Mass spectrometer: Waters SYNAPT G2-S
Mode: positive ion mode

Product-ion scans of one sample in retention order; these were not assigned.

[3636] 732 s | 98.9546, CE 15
97.2575 : 100

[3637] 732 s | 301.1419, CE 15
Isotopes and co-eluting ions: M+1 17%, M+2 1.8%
93.0609 : 23 / 93.9318 : 47 / 94.0557 : 22 / 95.0778 : 20
117.0650 : 26 / 121.0958 : 100 / 127.0482 : 20 / 128.8643 : 26
138.9992 : 27 / 145.0921 : 31 / 173.1345 : 54 / 225.0676 : 25
264.0773 : 31 / 301.1453 : 97

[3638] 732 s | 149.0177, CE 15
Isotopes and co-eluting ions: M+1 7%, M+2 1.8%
65.0335 : 33 / 83.9286 : 23 / 93.0266 : 27 / 98.0647 : 43
112.0843 : 14 / 117.0639 : 35 / 121.0206 : 81 / 149.0171 : 100

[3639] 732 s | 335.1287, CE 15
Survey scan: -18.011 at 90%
121.0939 : 29 / 177.0848 : 16 / 190.0717 : 17 / 205.1917 : 14
211.0077 : 19 / 224.0903 : 35 / 251.0125 : 37 / 256.1518 : 28
268.2642 : 17 / 276.1592 : 20 / 282.2773 : 27 / 296.0911 : 16
320.1162 : 15 / 335.1308 : 100

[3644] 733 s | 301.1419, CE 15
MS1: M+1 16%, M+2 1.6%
81.0653 : 62 / 93.0649 : 83 / 147.1949 : 88 / 149.0922 : 86
168.0524 : 62 / 168.8233 : 52 / 179.9513 : 100 / 185.1268 : 48
213.0745 : 74 / 219.1406 : 78 / 221.9114 : 55 / 231.0322 : 52
268.2248 : 88 / 275.2026 : 79

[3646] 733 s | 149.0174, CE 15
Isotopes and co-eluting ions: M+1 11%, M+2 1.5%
55.9485 : 21 / 65.0308 : 100 / 121.0949 : 58 / 149.0174 : 46

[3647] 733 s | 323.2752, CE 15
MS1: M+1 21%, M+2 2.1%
105.0642 : 31 / 117.0629 : 16 / 129.0638 : 24 / 131.0802 : 27
133.0974 : 20 / 145.0981 : 20 / 171.1113 : 15 / 173.1283 : 20
199.1450 : 31 / 213.1614 : 41 / 227.1766 : 21 / 253.1914 : 17
263.1767 : 13 / 323.2754 : 100

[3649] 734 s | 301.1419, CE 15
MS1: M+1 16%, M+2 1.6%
105.0617 : 38 / 107.0745 : 48 / 107.0820 : 100 / 109.0959 : 88
119.0782 : 50 / 133.0968 : 74 / 136.0809 : 25 / 175.1449 : 54
207.0639 : 21 / 216.1080 : 97 / 246.0698 : 47 / 256.1587 : 22
283.2474 : 55 / 285.0493 : 20

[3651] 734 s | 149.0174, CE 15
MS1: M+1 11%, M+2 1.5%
93.0269 : 100 / 93.0610 : 47 / 109.0567 : 51 / 121.0946 : 44

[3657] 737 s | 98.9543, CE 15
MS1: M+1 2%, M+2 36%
62.2334 : 100

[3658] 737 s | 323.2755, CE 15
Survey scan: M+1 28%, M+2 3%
109.0939 : 14 / 119.0766 : 39 / 138.0852 : 17 / 145.0960 : 18
161.1248 : 13 / 193.1310 : 14 / 199.0202 : 13 / 223.1377 : 16
241.1575 : 16 / 242.8323 : 13 / 245.1326 : 13 / 293.1884 : 27
294.1949 : 13 / 323.2784 : 100

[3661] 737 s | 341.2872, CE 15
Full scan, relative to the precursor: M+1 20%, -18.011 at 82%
121.0934 : 61 / 145.0945 : 56 / 155.0730 : 79 / 160.1106 : 64
173.1286 : 88 / 175.1416 : 56 / 201.9823 : 75 / 259.8662 : 54
280.1236 : 45 / 281.3183 : 45 / 294.1888 : 49 / 301.0757 : 100
323.2725 : 48 / 341.2861 : 48

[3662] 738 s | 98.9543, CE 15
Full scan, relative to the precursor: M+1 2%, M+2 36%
67.5964 : 100

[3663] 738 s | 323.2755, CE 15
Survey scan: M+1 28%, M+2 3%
91.0454 : 100 / 121.0944 : 51 / 130.0714 : 56 / 145.0946 : 45
152.0587 : 75 / 159.1137 : 43 / 159.8640 : 54 / 161.1151 : 54
184.1286 : 41 / 187.0708 : 41 / 187.1486 : 78 / 251.0449 : 53
263.0851 : 57 / 269.0747 : 46

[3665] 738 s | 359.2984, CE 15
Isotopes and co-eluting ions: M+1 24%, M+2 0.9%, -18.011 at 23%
61.9247 : 16 / 91.0496 : 19 / 93.0628 : 60 / 109.0945 : 25
135.1118 : 26 / 189.1612 : 33 / 191.9362 : 18 / 248.1381 : 18
285.1010 : 34 / 321.8489 : 24 / 322.8677 : 22 / 343.3411 : 17
343.7595 : 28 / 359.3000 : 100

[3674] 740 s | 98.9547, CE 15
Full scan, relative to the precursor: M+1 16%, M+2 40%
76.1508 : 87 / 85.0977 : 100

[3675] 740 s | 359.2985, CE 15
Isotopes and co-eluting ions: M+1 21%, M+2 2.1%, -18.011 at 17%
95.0780 : 65 / 117.9555 : 33 / 121.0934 : 30 / 121.0982 : 33
135.0489 : 32 / 135.0745 : 100 / 137.9678 : 31 / 149.0912 : 34
157.0965 : 34 / 204.1790 : 45 / 231.1146 : 42 / 259.1972 : 33
268.3018 : 32 / 359.2993 : 56

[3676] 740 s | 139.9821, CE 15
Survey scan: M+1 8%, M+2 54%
100.9467 : 100

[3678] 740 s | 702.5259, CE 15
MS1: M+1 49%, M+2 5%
89.0526 : 3 / 95.0793 : 2 / 227.1980 : 100 / 228.2015 : 14
229.0283 : 2 / 501.4092 : 2 / 685.4926 : 8 / 686.5114 : 3
702.5323 : 18

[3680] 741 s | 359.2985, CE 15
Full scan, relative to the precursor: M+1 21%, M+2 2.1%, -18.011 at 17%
58.0807 : 22 / 95.0767 : 29 / 105.0611 : 28 / 119.0800 : 100
135.0735 : 25 / 159.1121 : 55 / 172.0746 : 31 / 175.1154 : 32
186.1333 : 27 / 207.1203 : 53 / 209.1503 : 52 / 218.0801 : 19
239.1047 : 27 / 359.2971 : 37

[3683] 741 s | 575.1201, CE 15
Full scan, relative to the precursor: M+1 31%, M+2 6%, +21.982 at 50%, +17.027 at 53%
141.0632 : 4 / 153.0644 : 5 / 168.0525 : 4 / 215.0205 : 4
231.0186 : 3 / 310.9884 : 6 / 387.0264 : 3 / 392.1804 : 3
419.1107 : 3 / 429.6767 : 3 / 481.0672 : 5 / 481.0770 : 4
499.0752 : 4 / 575.1189 : 100

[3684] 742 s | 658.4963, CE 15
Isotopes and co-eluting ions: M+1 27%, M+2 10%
85.0956 : 3 / 227.1987 : 100 / 228.2001 : 17 / 401.9098 : 2
402.8074 : 2 / 464.9591 : 2 / 575.1221 : 2 / 641.4747 : 11
658.4952 : 12

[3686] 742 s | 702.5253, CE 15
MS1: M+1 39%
89.0517 : 2 / 101.8680 : 3 / 143.1005 : 3 / 173.0913 : 2
227.1972 : 100 / 228.2039 : 10 / 320.7966 : 4 / 381.0948 : 2
413.8412 : 5 / 473.2431 : 2 / 485.3137 : 2 / 622.8264 : 3
685.4934 : 7 / 702.5238 : 31

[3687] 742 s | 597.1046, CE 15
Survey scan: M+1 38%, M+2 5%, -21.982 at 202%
131.0989 : 2 / 171.9940 : 1 / 227.1970 : 9 / 228.2036 : 1
276.7753 : 1 / 285.0807 : 1 / 375.2224 : 2 / 380.0213 : 2
435.1570 : 2 / 442.3724 : 2 / 480.8188 : 2 / 487.2643 : 1
498.3091 : 1 / 597.1030 : 100

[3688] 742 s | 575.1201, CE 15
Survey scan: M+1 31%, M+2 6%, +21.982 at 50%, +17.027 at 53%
115.0507 : 2 / 152.0565 : 6 / 168.0568 : 3 / 202.0839 : 2
215.0236 : 5 / 226.0765 : 3 / 231.0180 : 6 / 251.0473 : 4
343.0759 : 4 / 387.0297 : 2 / 419.1119 : 6 / 481.0704 : 4
482.0743 : 4 / 575.1193 : 100

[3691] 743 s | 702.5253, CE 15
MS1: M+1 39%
127.0978 : 3 / 192.9740 : 3 / 227.1974 : 100 / 228.2027 : 34
230.0829 : 4 / 379.1776 : 4 / 542.2780 : 5 / 573.4993 : 7
583.5169 : 3 / 623.0128 : 4 / 628.4937 : 3 / 658.6000 : 3
685.4993 : 7 / 702.5233 : 21

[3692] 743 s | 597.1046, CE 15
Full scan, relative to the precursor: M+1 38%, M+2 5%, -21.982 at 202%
86.0165 : 1 / 89.0501 : 1 / 200.8374 : 1 / 227.1980 : 14
228.0949 : 1 / 228.2030 : 2 / 242.8437 : 1 / 279.0323 : 1
381.1275 : 1 / 434.4006 : 1 / 454.9986 : 2 / 562.9108 : 1
581.2355 : 1 / 597.1031 : 100

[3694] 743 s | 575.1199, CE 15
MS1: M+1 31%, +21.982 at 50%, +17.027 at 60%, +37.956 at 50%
152.0544 : 5 / 153.0619 : 3 / 169.0598 : 4 / 215.0236 : 4
216.0285 : 3 / 231.0176 : 5 / 299.0492 : 4 / 343.0786 : 3
387.0237 : 3 / 405.0352 : 3 / 419.1114 : 7 / 481.0699 : 7
510.9836 : 3 / 575.1211 : 100

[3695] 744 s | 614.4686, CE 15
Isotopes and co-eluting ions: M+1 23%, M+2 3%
227.1982 : 100 / 228.2014 : 11 / 575.1199 : 5 / 614.4657 : 6

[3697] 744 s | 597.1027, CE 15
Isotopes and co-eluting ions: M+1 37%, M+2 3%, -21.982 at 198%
111.0719 : 1 / 117.0638 : 1 / 187.1254 : 2 / 227.0864 : 2
227.1996 : 12 / 228.2042 : 4 / 271.1881 : 1 / 307.0986 : 1
394.2115 : 4 / 403.0333 : 2 / 436.8961 : 1 / 560.3599 : 2
577.1940 : 1 / 597.1013 : 100
